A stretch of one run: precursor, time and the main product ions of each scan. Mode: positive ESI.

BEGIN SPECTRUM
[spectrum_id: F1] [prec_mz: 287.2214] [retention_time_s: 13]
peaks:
71.0033 1 | 146.0283 1 | 158.9369 2 | 175.0871 2 |
177.0108 100 | 184.1159 5 | 186.0613 1 | 187.0892 3 |
189.0855 3 | 213.2489 3 | 214.9873 2 | 223.1135 6 |
223.8532 1 | 224.9280 7 | 226.1743 4 | 227.0097 2 |
232.1171 2 | 241.1818 3 | 241.9644 3 | 243.2803 4 |
245.0760 2 | 246.0376 2 | 251.1454 3 | 252.0809 2 |
255.0460 3 | 257.1687 1 | 259.0177 4 | 269.2110 23 |
270.1547 8 | 270.9288 1
END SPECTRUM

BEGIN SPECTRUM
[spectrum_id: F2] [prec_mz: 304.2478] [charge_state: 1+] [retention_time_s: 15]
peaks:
113.0596 5 | 132.0919 4 | 155.9794 4 | 164.9203 7 |
186.7743 4 | 193.0140 5 | 215.1273 100 | 218.8636 9 |
297.8013 4
END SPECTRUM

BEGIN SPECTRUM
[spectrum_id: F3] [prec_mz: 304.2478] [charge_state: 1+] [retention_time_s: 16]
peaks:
116.0294 4 | 163.0345 5 | 183.0010 11 | 187.9669 4 |
201.0412 7 | 215.1519 100 | 218.8787 4 | 241.2119 15 |
243.0464 7 | 243.9279 18 | 247.0635 19 | 258.0296 9 |
258.9694 38 | 260.1369 11 | 261.2769 6 | 262.8612 7 |
267.8684 5 | 269.1743 10 | 274.2001 3 | 277.0136 10 |
286.2988 35 | 287.1690 80 | 287.9439 3
END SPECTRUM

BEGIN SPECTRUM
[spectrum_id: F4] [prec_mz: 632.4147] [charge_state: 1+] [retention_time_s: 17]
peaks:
161.0580 3 | 177.0811 14 | 207.0124 54 | 262.0873 3 |
263.0916 40 | 264.0685 3 | 295.9218 4 | 299.0267 2 |
313.1685 3 | 345.2426 2 | 382.9416 3 | 397.3221 4 |
403.3819 5 | 413.3162 4 | 415.1294 3 | 441.3985 8 |
469.2372 3 | 475.1605 100 | 527.5030 3 | 531.3403 33 |
534.0732 4 | 548.1015 5 | 550.4149 2 | 551.3326 4 |
560.2023 4 | 561.6021 4 | 569.3275 16 | 571.5424 4 |
573.2244 5 | 587.3254 18 | 588.7395 3 | 597.2531 3 |
614.5125 24 | 615.4305 5 | 616.3383 2 | 623.4186 2
END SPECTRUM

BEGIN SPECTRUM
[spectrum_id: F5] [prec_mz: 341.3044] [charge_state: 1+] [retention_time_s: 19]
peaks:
81.0615 10 | 83.1104 6 | 95.1248 10 | 111.1194 26 |
123.0786 17 | 137.1212 15 | 139.1560 3 | 141.1130 4 |
169.9589 4 | 177.1233 4 | 184.9749 4 | 199.1834 6 |
215.1451 5 | 225.1346 9 | 227.1102 5 | 229.2166 4 |
239.1189 7 | 241.0631 5 | 243.2134 4 | 248.2326 4 |
249.2995 9 | 252.9946 9 | 257.0690 4 | 265.2431 8 |
267.2486 50 | 268.2863 7 | 269.2844 7 | 281.1805 3 |
281.8039 5 | 285.1376 100 | 296.2342 16 | 296.9654 5 |
313.1631 4 | 323.0483 34 | 324.7157 9 | 325.7513 7
END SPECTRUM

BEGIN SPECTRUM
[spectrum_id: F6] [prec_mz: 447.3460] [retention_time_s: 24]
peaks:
99.1114 8 | 141.1694 44 | 149.0696 4 | 166.9732 4 |
173.0064 2 | 223.9370 2 | 238.0928 2 | 278.8850 2 |
284.2547 1 | 286.8219 2 | 289.0989 100 | 289.7440 1 |
304.6808 2 | 307.0728 42 | 321.3544 3 | 342.0624 2 |
342.9545 5 | 348.9215 2 | 359.1451 1 | 362.9023 4 |
372.1527 2 | 384.2015 4 | 387.2447 3 | 389.4008 1 |
390.0159 2 | 391.1042 3 | 398.4875 3 | 402.2418 12 |
404.3175 5 | 411.0914 2 | 411.8177 3 | 421.1043 3 |
428.9310 29 | 430.0538 16 | 431.1486 38 | 438.0307 2
END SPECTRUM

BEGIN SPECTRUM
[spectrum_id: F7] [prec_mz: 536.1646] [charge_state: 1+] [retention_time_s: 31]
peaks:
94.0101 1 | 108.9346 2 | 128.9538 3 | 149.0447 57 |
167.0550 15 | 214.2697 2 | 221.0845 11 | 223.0632 9 |
225.0416 4 | 236.2723 2 | 239.0955 4 | 256.1222 1 |
264.2681 2 | 281.0505 68 | 294.3484 1 | 299.0613 100 |
326.9630 3 | 341.0184 9 | 344.9757 23 | 359.0276 14 |
415.0356 43 | 489.4175 1 | 491.0939 2 | 504.9088 1 |
524.1305 2 | 534.2937 2
END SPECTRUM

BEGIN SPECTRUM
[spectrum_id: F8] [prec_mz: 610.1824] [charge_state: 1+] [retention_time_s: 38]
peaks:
91.9287 2 | 100.0678 2 | 149.0443 17 | 167.0548 4 |
170.8042 1 | 170.8095 1 | 193.7941 2 | 221.0838 25 |
225.0406 3 | 239.0945 12 | 252.9234 2 | 264.8432 1 |
264.8590 1 | 266.9960 2 | 268.9734 2 | 273.8986 2 |
281.0505 11 | 283.2629 10 | 285.0092 27 | 299.0609 16 |
305.7610 2 | 344.9749 4 | 355.0693 100 | 373.0746 2 |
400.9840 10 | 415.0366 9 | 418.9918 7 | 422.4527 2 |
482.4424 2 | 489.0533 2
END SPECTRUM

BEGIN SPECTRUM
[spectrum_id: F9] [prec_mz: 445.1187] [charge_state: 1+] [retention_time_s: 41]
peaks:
235.1176 1 | 340.9957 3 | 342.3874 1 | 360.1318 1 |
362.9599 2 | 364.9477 2 | 381.8811 2 | 386.8859 2 |
399.8921 3 | 401.0111 2 | 403.1831 3 | 426.9571 16 |
429.0402 100 | 429.9947 3 | 436.8067 12
END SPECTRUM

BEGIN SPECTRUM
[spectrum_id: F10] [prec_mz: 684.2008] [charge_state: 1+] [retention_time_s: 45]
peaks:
108.0918 6 | 149.0443 33 | 221.0824 36 | 225.0423 36 |
239.0938 13 | 264.0027 6 | 281.0502 12 | 285.0086 21 |
299.0624 20 | 341.0171 69 | 355.0686 69 | 359.0272 100 |
389.6594 7 | 429.0886 38 | 474.5525 7 | 503.0504 6 |
545.4306 6 | 569.4012 51 | 592.6816 6 | 637.7618 6
END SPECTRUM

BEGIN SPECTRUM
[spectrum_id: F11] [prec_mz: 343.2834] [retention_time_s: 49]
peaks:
93.0776 3 | 100.9424 5 | 118.9836 38 | 126.8686 3 |
142.9809 6 | 163.1272 8 | 191.0432 5 | 198.9407 5 |
201.0269 5 | 213.0439 6 | 222.9329 4 | 225.2605 3 |
231.1460 85 | 240.1671 58 | 241.0474 4 | 243.0055 48 |
247.1003 3 | 249.2503 6 | 258.2054 4 | 258.8983 4 |
260.9680 7 | 269.2125 4 | 270.0578 3 | 280.1967 11 |
280.8756 5 | 283.0141 5 | 284.1358 5 | 284.8791 8 |
298.1252 51 | 299.0415 12 | 299.7834 6 | 301.1371 4 |
307.0163 17 | 314.1841 3 | 325.0331 100 | 326.1665 30
END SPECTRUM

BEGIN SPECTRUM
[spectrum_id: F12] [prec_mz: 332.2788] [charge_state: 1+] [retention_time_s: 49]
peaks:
98.9836 7 | 106.8491 6 | 128.9539 10 | 154.8938 6 |
177.0666 8 | 248.2000 18 | 290.2473 100
END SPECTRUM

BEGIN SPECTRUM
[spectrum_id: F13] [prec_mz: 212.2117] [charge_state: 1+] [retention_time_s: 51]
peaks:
81.0831 8 | 107.0847 9 | 111.9841 9 | 115.1099 8 |
124.1681 11 | 133.0539 3 | 139.0751 18 | 141.0496 4 |
143.0766 9 | 153.0925 20 | 159.0106 15 | 167.1267 68 |
170.0183 12 | 171.0018 13 | 177.0359 14 | 184.0777 38 |
194.0739 100 | 195.1427 58
END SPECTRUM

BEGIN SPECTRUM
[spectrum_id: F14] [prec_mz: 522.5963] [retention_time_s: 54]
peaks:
135.0763 1 | 179.0464 1 | 201.1022 1 | 211.2589 1 |
331.1057 1 | 405.2805 1 | 417.0142 1 | 424.0397 2 |
441.0158 1 | 459.8065 2 | 465.2222 1 | 477.5027 3 |
478.6508 2 | 487.2577 1 | 504.9354 36 | 505.9498 5 |
511.6632 1 | 514.4764 2 | 522.5898 100
END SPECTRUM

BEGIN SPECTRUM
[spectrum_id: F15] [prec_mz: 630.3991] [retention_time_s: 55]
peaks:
160.9648 3 | 217.0561 16 | 251.2023 1 | 261.0725 28 |
263.0327 4 | 297.3379 2 | 333.1964 1 | 344.0542 2 |
352.4241 3 | 365.0631 6 | 377.8185 1 | 421.4441 1 |
460.4738 4 | 473.3437 2 | 507.5218 1 | 521.3958 1 |
529.2833 31 | 530.0177 1 | 531.4231 1 | 532.1842 1 |
544.7971 4 | 545.7489 3 | 548.8282 2 | 550.8903 8 |
567.3167 3 | 569.2646 7 | 570.4786 1 | 580.8676 1 |
585.2715 100 | 586.0792 3 | 595.0126 3 | 599.4166 2 |
612.4390 7 | 613.3190 4 | 618.7871 2 | 621.3333 2
END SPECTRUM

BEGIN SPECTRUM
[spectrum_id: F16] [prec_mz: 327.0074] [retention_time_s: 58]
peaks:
133.0911 2 | 151.1296 1 | 174.9627 10 | 177.0612 2 |
217.1216 1 | 221.1178 1 | 225.2739 2 | 250.9344 100 |
253.2064 7 | 263.8973 3 | 271.1548 2 | 281.0563 1 |
282.0602 2 | 291.2047 2 | 308.1406 2 | 309.1474 12 |
310.1978 3
END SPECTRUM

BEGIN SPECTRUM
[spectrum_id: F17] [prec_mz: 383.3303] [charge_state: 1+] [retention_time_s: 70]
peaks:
95.1297 8 | 109.0866 4 | 131.0084 4 | 132.9044 5 |
135.1440 4 | 149.1257 6 | 151.1133 4 | 157.0721 8 |
163.1266 4 | 164.9145 4 | 173.1634 4 | 188.9539 5 |
219.0971 4 | 229.1545 4 | 239.1267 4 | 241.1173 4 |
253.2504 4 | 265.1101 4 | 267.0395 10 | 271.3388 6 |
274.9381 8 | 284.9788 25 | 286.0930 7 | 301.1267 9 |
309.1478 6 | 310.0482 5 | 319.1025 5 | 323.0984 30 |
324.8619 8 | 337.0132 7 | 340.3398 7 | 342.0084 6 |
342.7837 6 | 355.3462 7 | 365.1995 100 | 366.1726 6
END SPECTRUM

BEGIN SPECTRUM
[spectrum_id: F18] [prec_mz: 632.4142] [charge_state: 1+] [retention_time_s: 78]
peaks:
161.0734 3 | 177.0974 14 | 207.0900 40 | 263.1473 54 |
287.1671 2 | 305.3672 1 | 307.1891 2 | 328.1993 2 |
399.2089 1 | 441.3698 6 | 444.2196 1 | 449.5204 2 |
455.4248 1 | 458.9291 1 | 469.3860 1 | 475.1766 100 |
476.1057 3 | 489.6583 1 | 493.5804 11 | 509.1909 1 |
531.3082 27 | 534.6692 5 | 542.6354 3 | 551.0633 6 |
569.2706 5 | 572.2388 2 | 574.6812 1 | 587.4802 17 |
588.6125 8 | 597.8057 2 | 601.7161 3 | 603.0915 1 |
613.6325 5 | 614.6360 15 | 615.4880 12 | 623.8741 4
END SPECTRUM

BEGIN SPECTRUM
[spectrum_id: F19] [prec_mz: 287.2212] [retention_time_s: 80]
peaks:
70.9937 1 | 85.0822 1 | 94.9123 2 | 129.0230 3 |
130.9202 3 | 163.0955 2 | 175.1032 3 | 176.9809 100 |
177.8837 3 | 189.0826 2 | 201.1461 3 | 205.2144 4 |
224.9227 7 | 229.0946 3 | 230.1239 1 | 230.9801 1 |
241.0701 8 | 242.1257 5 | 242.9804 2 | 245.0918 3 |
246.0403 2 | 250.9604 2 | 259.1204 2 | 269.1147 25 |
270.1711 11
END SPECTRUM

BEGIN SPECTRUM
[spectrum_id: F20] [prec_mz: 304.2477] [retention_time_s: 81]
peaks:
92.9754 10 | 112.9782 30 | 133.1074 12 | 169.1108 6 |
192.1203 3 | 209.0992 4 | 216.1084 17 | 239.9135 6 |
241.2067 20 | 243.8965 5 | 244.8141 13 | 258.8315 4 |
276.0255 5 | 286.1357 31 | 287.1833 100
END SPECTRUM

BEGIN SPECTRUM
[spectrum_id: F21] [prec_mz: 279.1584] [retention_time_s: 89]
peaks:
130.9996 1 | 148.9577 18 | 162.8496 1 | 167.0410 3 |
187.1064 3 | 204.9539 100 | 219.0611 3 | 220.0954 1 |
221.0815 1 | 223.2585 1 | 233.2552 2 | 235.0221 1 |
237.8901 2 | 243.0880 3 | 251.2650 2 | 261.1667 21 |
262.0819 1
END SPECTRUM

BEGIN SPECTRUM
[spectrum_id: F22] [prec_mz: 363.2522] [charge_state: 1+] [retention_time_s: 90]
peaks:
99.1007 24 | 123.0212 1 | 148.9860 21 | 229.1440 2 |
245.2070 2 | 245.8101 1 | 247.0434 100 | 249.0549 1 |
261.0653 1 | 265.0678 22 | 279.1291 1 | 293.1135 1 |
300.1258 1 | 303.0416 3 | 317.3076 2 | 318.9887 2 |
321.0954 1 | 327.2589 1 | 344.9496 20 | 346.1003 4
END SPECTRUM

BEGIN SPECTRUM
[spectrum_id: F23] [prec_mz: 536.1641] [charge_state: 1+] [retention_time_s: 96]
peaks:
130.0342 2 | 130.1716 2 | 149.0446 62 | 167.0553 16 |
175.8782 2 | 214.1731 2 | 221.0842 13 | 223.0636 9 |
225.0431 5 | 239.0950 5 | 281.0505 72 | 299.0612 100 |
326.9634 3 | 341.0162 7 | 344.9760 24 | 355.0718 2 |
359.0276 17 | 372.1064 2 | 415.0355 40 | 506.0293 2
END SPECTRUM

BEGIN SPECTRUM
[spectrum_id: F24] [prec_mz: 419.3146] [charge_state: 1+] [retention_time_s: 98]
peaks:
127.0365 53 | 149.0073 17 | 155.1389 1 | 166.9112 3 |
198.9278 1 | 247.1739 2 | 248.0273 2 | 261.1981 2 |
264.0576 2 | 272.9991 2 | 275.1964 100 | 279.1816 1 |
284.8635 1 | 289.1099 1 | 293.1262 41 | 308.1596 1 |
309.0478 1 | 333.9844 2 | 334.9316 2 | 346.8626 2 |
356.1774 3 | 358.8781 3 | 361.0232 5 | 375.7747 2 |
378.1887 2 | 378.9057 2 | 383.1778 2 | 384.2469 1 |
389.3781 1 | 392.1057 1 | 392.7521 1 | 396.8625 2 |
401.1481 20 | 402.0251 15 | 403.3194 2 | 413.3958 2
END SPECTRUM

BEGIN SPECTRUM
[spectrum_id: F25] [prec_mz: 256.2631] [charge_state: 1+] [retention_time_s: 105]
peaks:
88.0805 3 | 98.1305 2 | 112.0789 6 | 118.0718 3 |
140.1564 3 | 141.1166 7 | 144.1428 7 | 154.0287 2 |
157.1104 5 | 160.1520 2 | 168.0044 7 | 170.1207 6 |
172.1770 3 | 177.8859 2 | 182.1100 1 | 184.1993 3 |
185.1570 3 | 186.0109 1 | 192.1086 1 | 193.0409 2 |
196.1167 8 | 197.0378 12 | 202.2431 5 | 209.0849 4 |
211.0397 5 | 215.8797 7 | 220.2200 32 | 221.0546 6 |
227.1432 3 | 238.1652 100 | 239.1065 42
END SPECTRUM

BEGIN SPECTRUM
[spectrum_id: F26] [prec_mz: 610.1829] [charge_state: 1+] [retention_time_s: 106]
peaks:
120.8862 2 | 132.9037 2 | 137.9677 2 | 149.0447 15 |
167.0556 4 | 200.8806 2 | 221.0840 22 | 225.0393 3 |
229.8905 2 | 239.0954 12 | 251.8122 2 | 255.2299 2 |
266.9968 2 | 281.0509 16 | 283.2639 11 | 285.0092 31 |
299.0613 19 | 341.7023 2 | 355.0696 100 | 361.9972 2 |
400.9843 10 | 415.0367 9 | 418.9941 8 | 466.2082 2
END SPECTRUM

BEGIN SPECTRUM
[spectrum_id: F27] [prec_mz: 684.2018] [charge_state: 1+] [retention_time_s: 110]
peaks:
92.1083 5 | 149.0448 29 | 167.0549 9 | 221.0838 35 |
222.7907 5 | 223.0639 8 | 225.0427 32 | 239.0950 20 |
242.0293 5 | 280.6992 5 | 281.0492 13 | 285.0094 26 |
299.0615 13 | 341.0173 56 | 355.0695 71 | 359.0279 100 |
400.9832 12 | 418.9920 9 | 429.0876 31 | 569.4026 32 |
615.5449 6
END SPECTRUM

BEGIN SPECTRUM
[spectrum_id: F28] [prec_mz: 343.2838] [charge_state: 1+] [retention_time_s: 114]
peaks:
100.9408 4 | 119.0680 28 | 125.1138 4 | 131.0775 4 |
143.1498 4 | 165.0951 6 | 166.0175 2 | 180.1574 2 |
199.0098 2 | 210.8711 4 | 221.2468 2 | 227.1098 9 |
227.8654 6 | 231.0728 100 | 240.2238 66 | 241.2037 4 |
243.0721 56 | 245.0682 2 | 257.2844 4 | 266.9497 3 |
270.0370 3 | 271.1578 3 | 280.2329 12 | 281.1358 7 |
282.8625 8 | 285.1067 2 | 286.2817 6 | 287.1798 13 |
292.3333 2 | 296.1136 5 | 299.2511 14 | 303.1752 5 |
307.0326 3 | 313.2009 3 | 325.1221 59 | 326.2968 17
END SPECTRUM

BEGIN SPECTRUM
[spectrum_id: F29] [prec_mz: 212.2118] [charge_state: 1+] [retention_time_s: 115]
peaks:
100.0786 3 | 113.1371 15 | 114.0933 8 | 115.0915 7 |
126.0931 4 | 128.0079 3 | 136.1695 2 | 140.1045 3 |
149.1689 4 | 151.0938 6 | 152.1785 3 | 153.0940 3 |
154.1405 9 | 166.1257 10 | 167.1322 61 | 168.1552 5 |
169.1892 6 | 170.1789 5 | 176.1547 1 | 185.1817 5 |
194.0827 100 | 195.1699 35 | 198.2276 2
END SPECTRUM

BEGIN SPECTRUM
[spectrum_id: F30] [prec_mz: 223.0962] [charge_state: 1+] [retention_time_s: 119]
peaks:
94.9049 2 | 109.0803 2 | 123.1590 2 | 135.1533 4 |
137.0955 2 | 138.9751 5 | 145.0776 1 | 147.0668 2 |
151.1271 2 | 163.2084 6 | 164.0762 2 | 165.0986 5 |
167.0268 3 | 177.0132 100 | 177.9387 2 | 179.1154 8 |
182.0683 4 | 187.1617 10 | 195.1242 18 | 205.0731 57 |
207.1521 29 | 209.0849 1
END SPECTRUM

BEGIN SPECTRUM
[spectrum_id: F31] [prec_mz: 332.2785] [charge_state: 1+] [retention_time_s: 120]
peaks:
98.9845 10 | 128.9534 8 | 129.0959 5 | 141.9048 6 |
169.2063 5 | 235.2611 5 | 248.1996 21 | 267.2005 5 |
280.7000 6 | 290.2474 100 | 310.3202 6
END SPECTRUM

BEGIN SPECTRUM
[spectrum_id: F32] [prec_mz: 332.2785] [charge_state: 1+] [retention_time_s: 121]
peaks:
99.0052 5 | 116.0968 3 | 121.0626 11 | 147.9829 4 |
157.0851 8 | 171.0072 3 | 185.2166 5 | 193.9359 6 |
196.2057 2 | 199.1032 5 | 212.0932 3 | 215.1288 3 |
227.0448 5 | 246.9339 3 | 248.0362 32 | 250.8577 3 |
253.1385 4 | 253.9516 11 | 254.9753 12 | 256.1152 19 |
259.0191 6 | 259.9291 2 | 269.3008 14 | 269.9223 4 |
271.8637 5 | 274.0718 12 | 275.2981 10 | 286.2465 12 |
287.1361 99 | 287.9109 19 | 290.3377 100 | 291.1496 10 |
297.1096 5 | 313.1162 3 | 314.1668 39 | 315.2290 57
END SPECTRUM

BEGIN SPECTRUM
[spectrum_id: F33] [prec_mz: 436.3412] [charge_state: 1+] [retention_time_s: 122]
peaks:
98.9841 100 | 123.1496 6 | 171.8807 5 | 182.9990 6 |
210.9485 13 | 212.9463 15 | 215.8413 5 | 240.0053 5 |
258.7436 5 | 258.7580 5 | 274.7972 5 | 300.1849 6
END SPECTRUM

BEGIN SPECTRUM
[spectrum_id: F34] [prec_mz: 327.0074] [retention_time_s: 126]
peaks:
98.9486 1 | 175.0013 8 | 217.1963 2 | 221.1617 1 |
239.0892 2 | 244.9062 3 | 249.8755 1 | 250.9094 100 |
253.2688 8 | 267.1364 1 | 268.1722 2 | 282.1537 2 |
283.0868 2 | 291.0280 2 | 292.0558 2 | 299.3008 1 |
309.2236 5 | 310.2728 4
END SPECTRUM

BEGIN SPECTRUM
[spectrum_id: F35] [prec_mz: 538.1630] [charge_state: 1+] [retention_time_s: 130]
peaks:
221.1651 1 | 281.0608 11 | 282.2059 5 | 283.0605 6 |
415.2343 1 | 440.0462 3 | 441.0488 2 | 449.0646 1 |
452.9510 3 | 457.2778 1 | 475.0058 4 | 492.5146 1 |
493.4885 8 | 504.1099 2 | 505.0750 38 | 520.1809 15 |
521.1102 100 | 521.9393 2 | 527.1015 2 | 532.2632 5
END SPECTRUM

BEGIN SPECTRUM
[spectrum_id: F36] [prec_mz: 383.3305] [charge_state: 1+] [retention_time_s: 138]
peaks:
107.0917 12 | 135.0849 6 | 137.1283 3 | 142.0889 3 |
147.1082 3 | 157.1885 5 | 185.1061 7 | 187.1594 3 |
207.0424 9 | 239.1770 4 | 249.2611 5 | 257.0567 7 |
266.1729 7 | 267.3204 22 | 284.8870 32 | 287.1707 9 |
290.3449 7 | 297.2624 7 | 299.1340 10 | 303.0932 7 |
309.2233 6 | 310.0808 6 | 313.3192 7 | 320.2799 4 |
320.9586 8 | 323.1823 25 | 324.0197 3 | 337.6661 22 |
339.2380 12 | 340.0514 8 | 342.1226 7 | 342.8512 5 |
347.9248 4 | 365.1051 100 | 366.0825 59 | 378.0941 4
END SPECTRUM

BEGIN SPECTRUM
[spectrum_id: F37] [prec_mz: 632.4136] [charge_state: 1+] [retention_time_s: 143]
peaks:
161.0289 3 | 177.1007 15 | 207.0145 56 | 213.0160 2 |
228.8603 2 | 263.1471 58 | 264.0882 5 | 267.0891 2 |
297.3391 2 | 301.2905 2 | 366.2617 5 | 397.7529 5 |
399.2661 5 | 409.2715 13 | 441.5003 2 | 455.4027 3 |
475.2747 100 | 503.8354 16 | 513.9267 3 | 520.6427 2 |
524.1260 3 | 530.1130 2 | 531.3615 37 | 533.3843 2 |
547.0248 4 | 551.1839 8 | 569.4091 10 | 587.2630 23 |
588.1114 5 | 608.3578 2 | 610.8254 2 | 614.1989 10 |
614.9625 12 | 615.5800 7 | 618.0298 2 | 623.3353 4
END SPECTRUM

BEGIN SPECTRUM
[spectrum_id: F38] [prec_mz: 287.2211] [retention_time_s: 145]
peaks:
104.9143 2 | 125.0147 2 | 134.9335 2 | 149.0368 1 |
160.9390 1 | 171.1777 2 | 172.8802 1 | 177.0889 100 |
177.9289 3 | 187.0923 4 | 189.0575 3 | 209.9767 1 |
213.2051 2 | 215.0302 2 | 223.0385 5 | 225.0973 3 |
227.0319 2 | 229.0642 1 | 231.1616 4 | 241.8459 2 |
243.2780 4 | 245.1017 1 | 246.1526 2 | 257.0854 2 |
269.1575 16 | 270.0915 7
END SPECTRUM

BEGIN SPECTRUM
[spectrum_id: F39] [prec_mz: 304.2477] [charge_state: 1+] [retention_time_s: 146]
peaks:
113.0395 7 | 184.9589 8 | 187.9638 13 | 216.1753 20 |
218.9979 8 | 234.1170 9 | 244.1393 19 | 245.0299 27 |
257.8642 6 | 258.9551 20 | 261.2353 5 | 262.7803 17 |
273.9587 13 | 276.2252 11 | 286.8385 100
END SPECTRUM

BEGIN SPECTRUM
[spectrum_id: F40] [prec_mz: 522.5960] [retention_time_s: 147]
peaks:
168.9562 2 | 201.0691 7 | 233.1541 2 | 258.3219 1 |
297.1760 2 | 342.3244 1 | 417.9742 1 | 424.0352 5 |
424.8867 5 | 434.1732 2 | 441.1104 3 | 442.4258 5 |
459.2976 4 | 462.7825 2 | 465.2937 4 | 477.4122 6 |
478.4843 6 | 479.1280 3 | 503.0278 3 | 504.9012 100 |
505.8746 15 | 506.6570 4 | 511.9251 2 | 514.1279 4
END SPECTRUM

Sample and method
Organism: Mus musculus
Mass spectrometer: LTQ Orbitrap Velos
Strain: C57BL/6J
Treatment: West Nile virus E218A mutant
Method: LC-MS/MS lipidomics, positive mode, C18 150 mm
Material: brain cortex
Extract: MPLEx chloroform/methanol, lipid phase
Time: 1 days
Data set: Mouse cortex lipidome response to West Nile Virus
